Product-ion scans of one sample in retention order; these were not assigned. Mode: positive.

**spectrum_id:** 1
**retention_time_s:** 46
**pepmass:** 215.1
ProductMz|norm. int.
187.1|999
197.0|950
150.9|912
105.9|568
198.1|310
186.0|277
72.0|268
182.8|266
127.0|249
85.1|169
157.9|131
114.8|125
172.2|122
108.0|119
102.9|111
107.0|109
131.0|90
170.0|84
101.9|75
157.2|73
128.0|54
185.0|51
86.2|49
141.2|42
156.0|41

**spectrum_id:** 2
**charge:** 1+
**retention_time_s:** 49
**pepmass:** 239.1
ProductMz|norm. int.
182.0|999
195.1|510
115.0|363
207.0|190
221.1|184
171.0|179
222.0|165
169.1|120
179.1|117
116.1|99
140.1|78
138.1|75
71.9|50
196.2|50
210.2|48
181.5|41
133.0|41

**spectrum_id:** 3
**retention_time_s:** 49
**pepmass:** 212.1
ProductMz|norm. int.
194.0|999
170.1|370
125.9|279
144.0|199
169.0|171
195.0|136
168.0|64
183.9|43
163.1|42

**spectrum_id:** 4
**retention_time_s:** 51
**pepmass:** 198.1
ProductMz|norm. int.
127.9|999
84.9|389
155.0|195
114.0|185
139.9|126
180.0|113
181.0|78
129.9|57
112.9|47
70.9|42

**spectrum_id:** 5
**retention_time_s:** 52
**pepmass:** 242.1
ProductMz|norm. int.
185.9|999
199.9|767
172.0|762
224.0|479
158.0|226
156.0|148
224.9|138
129.0|129
127.0|90
154.9|79
198.1|77
199.0|67
98.8|60
87.0|58
210.1|58
143.8|50
184.2|50
163.0|40

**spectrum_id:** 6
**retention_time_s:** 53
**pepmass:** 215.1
ProductMz|norm. int.
197.0|999
140.1|290
187.0|262
198.0|215
151.0|213
171.9|170
127.0|138
186.0|131
156.8|126
179.1|100
171.1|91
106.0|88
128.1|83
158.9|76
86.0|66
183.1|64
71.9|51
102.0|49
155.9|48
142.1|47
126.1|40
184.8|40

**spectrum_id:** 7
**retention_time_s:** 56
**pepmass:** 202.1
ProductMz|norm. int.
184.0|999
143.9|869
145.9|303
185.0|148
170.0|54
116.1|48
98.9|44
123.9|40

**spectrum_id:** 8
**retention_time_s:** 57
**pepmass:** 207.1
ProductMz|norm. int.
151.0|999
71.9|855
189.0|799
189.9|799
139.0|787
145.1|780
126.9|759
165.0|733
133.1|602
89.0|462
102.0|432
164.0|204
138.0|170
146.1|168
162.1|150
178.0|145
192.1|126
120.0|123
148.0|116
175.1|112
117.0|103
160.9|94
118.8|82
147.1|79
163.1|73
176.1|69
121.0|55
116.0|53

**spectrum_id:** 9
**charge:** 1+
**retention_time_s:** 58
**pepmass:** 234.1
ProductMz|norm. int.
150.0|999
216.0|970
148.1|551
166.0|520
217.1|477
138.0|421
191.1|393
176.0|265
206.2|248
160.1|229
161.9|223
112.0|207
163.9|200
203.1|177
146.0|161
136.1|155
175.1|155
174.0|155
189.0|133
114.0|100
188.0|98
127.1|90
98.9|83
120.0|81
179.2|75
141.1|74
118.7|68
158.0|64

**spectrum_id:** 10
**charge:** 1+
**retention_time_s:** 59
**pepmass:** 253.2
ProductMz|norm. int.
235.0|999
236.0|887
196.9|618
126.9|456
185.0|337
171.0|242
165.0|147
114.9|145
210.0|116
206.9|96
195.1|82
139.0|72
193.1|69
114.0|65
244.0|63
182.9|52
139.9|49
217.0|42

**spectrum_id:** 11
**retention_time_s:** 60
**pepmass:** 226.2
ProductMz|norm. int.
170.0|999
184.0|644
208.0|528
165.9|341
139.9|234
142.0|173
126.9|122
158.0|102
209.1|90
198.0|82
138.0|80
138.9|75
180.0|74
125.9|71
124.0|69
183.0|64
98.0|62
150.0|53
127.9|51

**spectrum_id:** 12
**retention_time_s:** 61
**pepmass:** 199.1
ProductMz|norm. int.
181.0|999
181.9|514
71.8|490
94.9|458
152.1|320
167.1|228
129.1|206
128.0|199
126.0|190
155.9|170
114.1|169
168.9|160
85.0|156
130.9|150
138.9|118
137.9|115
134.9|91
115.0|87
86.0|86
154.1|85
155.0|81
140.0|66
153.1|65
119.8|65
71.0|65
127.0|64
166.5|61
141.0|55

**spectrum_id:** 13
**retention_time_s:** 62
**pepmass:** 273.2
ProductMz|norm. int.
255.1|999
137.9|625
135.9|609
214.1|579
187.0|312
230.1|240
150.0|185
256.0|178
200.0|143
203.0|87
125.9|82
148.0|73
228.9|73
186.0|67
161.9|63
213.1|60
204.2|54
152.0|47
191.2|45
263.9|41

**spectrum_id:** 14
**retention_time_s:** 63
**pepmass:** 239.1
ProductMz|norm. int.
181.9|999
180.9|724
221.0|396
195.0|341
127.0|184
152.9|150
168.9|136
222.0|131
71.8|106
113.0|93
194.0|50

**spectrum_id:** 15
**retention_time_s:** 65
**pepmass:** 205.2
ProductMz|norm. int.
115.9|999
189.9|311
186.9|148
187.9|119
161.9|105
148.0|98
137.0|61
122.0|43
145.8|42

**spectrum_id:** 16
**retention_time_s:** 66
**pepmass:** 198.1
ProductMz|norm. int.
181.0|999
113.9|890
125.0|843
128.0|667
70.9|626
166.0|577
155.0|473
180.0|314
124.0|298
98.9|169
84.9|159
140.0|142
138.9|142
138.0|90
127.0|86
170.0|69
168.0|67
128.9|67
129.9|45

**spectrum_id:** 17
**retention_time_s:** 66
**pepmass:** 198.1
ProductMz|norm. int.
125.1|999
124.1|219
198.2|148
198.1|140
128.1|124
128.1|89
138.1|48
155.2|46
110.1|45
97.1|40

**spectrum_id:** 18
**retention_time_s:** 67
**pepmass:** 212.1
ProductMz|norm. int.
194.0|999
169.9|864
195.0|420
141.9|322
125.9|192
169.0|156
127.0|136
180.1|134
141.0|125
184.0|123
149.9|89
125.0|72
151.9|68
166.0|55
181.9|55
154.1|49
140.0|48
123.9|47
144.0|45
167.9|45

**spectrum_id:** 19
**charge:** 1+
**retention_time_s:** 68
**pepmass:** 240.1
ProductMz|norm. int.
224.0|999
185.9|898
200.0|744
225.0|391
184.0|386
157.9|190
172.0|149
156.0|145
182.9|132
210.0|126
139.0|87
171.1|82
137.9|81
127.0|67
155.0|65
130.0|59
126.0|56
113.0|51
181.9|50
212.1|49
214.0|47
154.0|47
207.1|42

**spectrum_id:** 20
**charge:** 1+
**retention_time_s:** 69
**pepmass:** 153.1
ProductMz|norm. int.
124.1|999
83.9|772
135.9|695
135.1|394
112.1|189
110.0|145
126.1|126
96.9|92
71.0|67
122.0|65
134.6|58
108.0|45

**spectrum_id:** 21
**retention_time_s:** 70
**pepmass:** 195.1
ProductMz|norm. int.
177.0|999
136.9|624
126.9|551
135.9|452
137.9|330
178.0|319
149.0|171
124.0|131
149.9|108
134.8|90
167.0|89
152.0|77
148.1|73
151.0|69
122.9|66
165.9|48

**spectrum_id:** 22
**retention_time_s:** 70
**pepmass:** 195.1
ProductMz|norm. int.
137.1|999
195.1|928
136.1|744
177.1|426
135.1|327
138.1|282
150.1|213
134.1|147
149.1|122
124.1|89
161.1|84
148.1|51
123.1|45
149.1|43
136.0|40

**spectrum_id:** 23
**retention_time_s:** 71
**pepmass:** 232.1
ProductMz|norm. int.
214.0|999
146.0|273
128.0|240
196.0|121
215.0|74
174.0|72
130.0|51
162.0|49

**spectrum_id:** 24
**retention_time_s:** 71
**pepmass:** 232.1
ProductMz|norm. int.
130.1|999
112.1|218
86.1|127
174.1|120
144.1|116
232.1|98
126.1|74
162.1|73
119.1|51
102.0|45
105.3|42
64.5|41
103.9|40
110.0|40

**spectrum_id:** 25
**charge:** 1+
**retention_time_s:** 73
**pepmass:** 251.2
ProductMz|norm. int.
235.0|999
221.0|514
236.0|348
197.0|343
183.1|137
167.1|130
207.0|93
170.9|91
127.0|90
184.9|74
210.1|71
208.2|63
194.0|53
193.1|46
179.1|44
124.0|43

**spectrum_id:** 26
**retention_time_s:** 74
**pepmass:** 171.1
ProductMz|norm. int.
57.9|999
154.0|839
153.0|564
88.9|542
95.9|331
112.9|231
113.9|211
71.9|159
136.0|58

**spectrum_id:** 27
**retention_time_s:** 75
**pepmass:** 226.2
ProductMz|norm. int.
137.9|999
169.9|843
184.0|603
208.0|337
209.0|144
141.9|127
127.0|75
156.0|64
198.0|60
194.0|59
155.0|47
137.0|43

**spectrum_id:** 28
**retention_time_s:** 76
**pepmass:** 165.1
ProductMz|norm. int.
146.9|999
121.9|473
135.0|403
123.0|307
148.0|262
97.0|234
137.0|127
107.9|115
135.7|87
95.1|81
133.9|67
120.1|61
149.6|45

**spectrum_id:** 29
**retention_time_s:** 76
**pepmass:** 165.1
ProductMz|norm. int.
165.1|999
147.1|699
134.1|499
165.1|343
108.1|117
118.1|93
135.1|76
85.0|67
96.3|67
119.4|66
75.9|64
82.1|63
102.3|63
52.0|62
51.1|61
121.1|60
66.1|59
77.0|57
53.7|56
81.4|54
57.4|54
118.7|54
55.3|53
76.9|53
103.0|51
76.1|50

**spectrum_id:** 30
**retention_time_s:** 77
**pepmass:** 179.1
ProductMz|norm. int.
131.9|999
136.0|162
162.0|126
122.1|119
129.9|104
160.9|101
119.9|52

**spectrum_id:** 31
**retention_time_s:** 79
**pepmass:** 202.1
ProductMz|norm. int.
114.1|999
132.1|202
105.1|141
202.1|141

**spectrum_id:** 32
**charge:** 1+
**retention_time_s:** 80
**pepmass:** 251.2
ProductMz|norm. int.
163.9|999
234.0|985
163.0|303
235.0|296
222.0|227
182.0|169
206.9|106
126.0|105
205.9|87
191.9|82
220.1|80
193.0|75
166.0|66
180.1|56
138.1|46
88.0|44
208.0|42

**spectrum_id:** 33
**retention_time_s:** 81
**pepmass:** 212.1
ProductMz|norm. int.
194.0|999
195.0|642
170.0|361
125.9|192
142.0|183
124.9|169
140.0|126
169.0|116
70.8|104
141.0|98
184.0|97
84.9|93
179.9|61
98.9|52
124.0|48
139.0|46
154.0|43
127.0|41

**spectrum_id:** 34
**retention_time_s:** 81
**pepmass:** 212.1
ProductMz|norm. int.
125.1|999
170.1|490
212.1|303
152.1|296
124.1|292
142.1|181
194.1|152
124.1|131
142.1|126
142.2|125
138.1|114
195.1|107
126.1|88
151.1|87
179.7|86
164.1|80
137.1|71
76.5|70
85.7|67
100.1|65
67.6|63
209.6|62
167.0|61
134.8|61
51.6|61
65.7|60
157.0|59
53.2|59

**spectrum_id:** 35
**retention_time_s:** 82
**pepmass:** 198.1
ProductMz|norm. int.
140.0|999
180.0|511
181.0|385
113.9|193
166.0|174
128.0|172
155.0|139
169.9|122
70.9|104
127.0|69
161.6|61
85.0|54
124.0|53
98.9|48
123.0|43

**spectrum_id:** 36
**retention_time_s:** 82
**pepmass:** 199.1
ProductMz|norm. int.
140.0|999
71.9|819
181.0|656
141.0|589
160.5|579
182.1|253
166.9|253
134.9|244
137.0|230
154.1|179
152.0|170
128.0|161
129.0|144
113.0|130
139.0|118
152.9|117
156.1|106
126.0|104
141.9|94
71.0|87
162.1|80
58.0|77
147.5|76
115.0|75
171.1|72
123.0|65
95.0|59
114.1|58

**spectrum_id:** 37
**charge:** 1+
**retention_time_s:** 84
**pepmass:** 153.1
ProductMz|norm. int.
135.0|999
84.0|608
135.9|306
109.1|168
123.0|142
95.0|75
112.1|61

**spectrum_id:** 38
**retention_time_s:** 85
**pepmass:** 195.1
ProductMz|norm. int.
137.9|999
177.0|369
136.9|316
135.9|160
126.9|156
150.0|148
177.9|140
150.9|104
89.0|66
167.0|62
133.1|58
149.0|56
134.9|47
163.1|47

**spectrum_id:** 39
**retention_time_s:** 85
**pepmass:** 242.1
ProductMz|norm. int.
185.9|999
200.0|905
224.0|784
225.0|548
157.9|219
156.0|129
182.0|88
139.0|87
180.1|69
209.9|67
196.0|61
199.0|42
172.0|42

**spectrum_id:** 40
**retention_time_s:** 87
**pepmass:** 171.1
ProductMz|norm. int.
88.9|999
152.9|711
153.9|496
57.9|236
71.9|232
85.9|223
95.9|89
114.1|71
112.9|65

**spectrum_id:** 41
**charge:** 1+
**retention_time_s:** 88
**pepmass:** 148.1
ProductMz|norm. int.
140.1|999
133.0|231
58.0|214
118.9|90
135.1|84
77.0|73
100.9|69
96.8|68
131.9|62
141.9|51
91.0|48
93.7|47
74.2|47
86.0|41

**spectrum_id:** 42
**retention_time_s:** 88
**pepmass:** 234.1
ProductMz|norm. int.
217.0|999
216.0|873
147.9|622
206.1|412
175.0|377
146.1|280
188.0|260
176.0|252
149.0|230
160.0|228
190.9|152
189.0|133
164.0|109
215.4|105
197.9|98
177.9|72
140.2|67
193.1|67
202.0|63
174.0|62
225.0|60
205.1|59
119.0|56
161.8|54
213.9|53
219.1|51
166.0|51
120.0|46

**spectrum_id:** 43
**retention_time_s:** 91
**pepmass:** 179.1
ProductMz|norm. int.
160.9|999
147.9|349
162.0|120
137.0|88
132.0|74
164.0|73
133.1|42

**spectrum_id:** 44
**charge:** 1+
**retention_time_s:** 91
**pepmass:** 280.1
ProductMz|norm. int.
184.0|999
247.9|652
263.0|505
262.0|498
211.9|259
220.0|235
210.0|148
198.0|74
237.0|70
192.8|52
190.9|46

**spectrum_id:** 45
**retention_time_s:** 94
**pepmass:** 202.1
ProductMz|norm. int.
145.9|999
184.0|695
185.0|340
123.9|113
102.0|106
174.0|105
132.0|91
170.1|49
193.2|42

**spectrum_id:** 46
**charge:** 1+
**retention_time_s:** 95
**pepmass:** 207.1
ProductMz|norm. int.
151.0|999
165.0|906
71.9|789
189.9|786
150.0|770
189.0|661
133.0|660
88.9|423
145.0|413
198.2|221
164.2|216
174.9|214
136.0|189
178.8|125
136.9|79
101.1|78
177.1|71
129.1|60
122.0|59
165.9|59
139.0|53
146.8|45
161.9|44

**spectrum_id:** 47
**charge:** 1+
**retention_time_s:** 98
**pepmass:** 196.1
ProductMz|norm. int.
140.0|999
166.0|389
181.0|233
180.0|200
126.9|178
113.9|111
128.0|92
164.0|73
70.9|72
141.0|62
170.0|62
138.9|50
155.0|49
58.0|48
161.6|46
124.0|46
125.0|46
164.9|45
135.9|43

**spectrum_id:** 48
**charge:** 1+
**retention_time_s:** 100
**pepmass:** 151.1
ProductMz|norm. int.
83.9|999
135.0|418
135.9|291
125.0|184
112.2|176
124.0|119
96.0|115
95.0|80
70.0|67

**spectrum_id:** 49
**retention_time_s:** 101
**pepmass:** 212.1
ProductMz|norm. int.
194.1|999
169.9|586
195.0|332
126.9|119
169.0|88
140.0|84
184.0|70
142.0|62
150.1|61
180.0|55
126.0|49
127.9|48
163.0|48
166.0|42

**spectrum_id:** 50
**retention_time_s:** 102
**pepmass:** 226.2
ProductMz|norm. int.
170.0|999
209.0|749
184.0|697
207.9|596
156.0|273
141.9|136
137.9|85
198.1|69

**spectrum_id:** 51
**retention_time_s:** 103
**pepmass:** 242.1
ProductMz|norm. int.
185.9|999
200.0|734
225.0|680
224.0|528
157.9|245
156.1|146
214.0|71
172.0|57
180.0|41
198.1|41

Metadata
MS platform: LTQ Orbitrap XL
Preparation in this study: LC-HRMS/MS on LTQ Orbitrap XL, positive electrospray ionization mode.
Study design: Non-target screening of polar organic contaminants in Swiss wastewater effluent using high resolution MS/MS.
Material: wastewater effluent
Method: positive mode, LTQ Orbitrap XL
Project: Characterising Swiss Wastewater with HR-MS/MS 2014
Keywords: Wastewater effluent
MassIVE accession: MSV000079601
